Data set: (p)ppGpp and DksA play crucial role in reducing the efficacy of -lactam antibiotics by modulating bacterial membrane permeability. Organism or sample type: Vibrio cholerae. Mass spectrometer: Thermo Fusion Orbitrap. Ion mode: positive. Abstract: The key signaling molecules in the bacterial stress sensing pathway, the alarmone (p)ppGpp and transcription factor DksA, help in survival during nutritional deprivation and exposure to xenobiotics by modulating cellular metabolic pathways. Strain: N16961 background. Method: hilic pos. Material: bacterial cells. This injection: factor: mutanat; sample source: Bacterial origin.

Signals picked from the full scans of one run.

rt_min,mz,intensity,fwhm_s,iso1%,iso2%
13.84,536.6034,4.6e3,105,-,-
13.96,136.0619,3.3e4,261,-,-
13.96,263.2492,1.1e4,30,-,-
13.96,538.1627,5.0e3,41,-,-
13.99,169.0374,4.4e3,94,-,-
14.05,257.2476,8.0e3,106,-,-
14.05,376.9287,6.5e3,32,-,-
14.05,434.7466,4.3e3,28,-,-
14.08,175.1329,1.1e4,158,-,-
14.08,87.0442,4.8e3,69,-,-
14.08,176.0931,4.5e3,137,-,-
14.11,286.7765,4.8e3,39,-,-
14.14,276.2533,7.1e3,30,-,-
14.14,167.0485,6.1e3,71,-,-
14.14,188.1281,4.9e3,21,-,-
14.14,378.6810,4.9e3,87,-,-
14.14,86.0966,4.5e3,50,-,-
14.14,484.0761,4.4e3,76,-,-
14.14,116.9860,4.4e3,23,-,-
14.14,310.8203,4.4e3,28,-,-
14.23,195.1226,7.2e3,9,-,-
14.23,112.0758,6.8e3,365,-,-
14.23,306.2721,5.4e3,53,-,-
14.23,229.1435,4.9e3,23,-,-
14.26,536.6035,4.7e3,30,-,-
14.26,152.0707,4.5e3,11,-,-
14.26,170.1176,4.3e3,85,-,-
14.29,235.1905,5.4e3,55,-,-
14.29,168.1231,4.4e3,21,-,-
14.29,347.3157,4.2e3,44,-,-
14.31,125.1074,5.8e3,80,-,-
14.34,195.1228,1.1e4,12,-,-
14.34,141.0911,4.8e3,58,-,-
14.37,277.2653,2.3e4,461,-,-
14.37,137.1073,4.4e3,37,-,-
14.37,372.8300,4.2e3,12,-,-
14.40,165.0509,3.3e4,417,-,-
14.40,199.0390,1.3e4,241,-,-
14.40,134.0812,5.4e3,30,-,-
14.40,97.1013,5.3e3,60,-,-
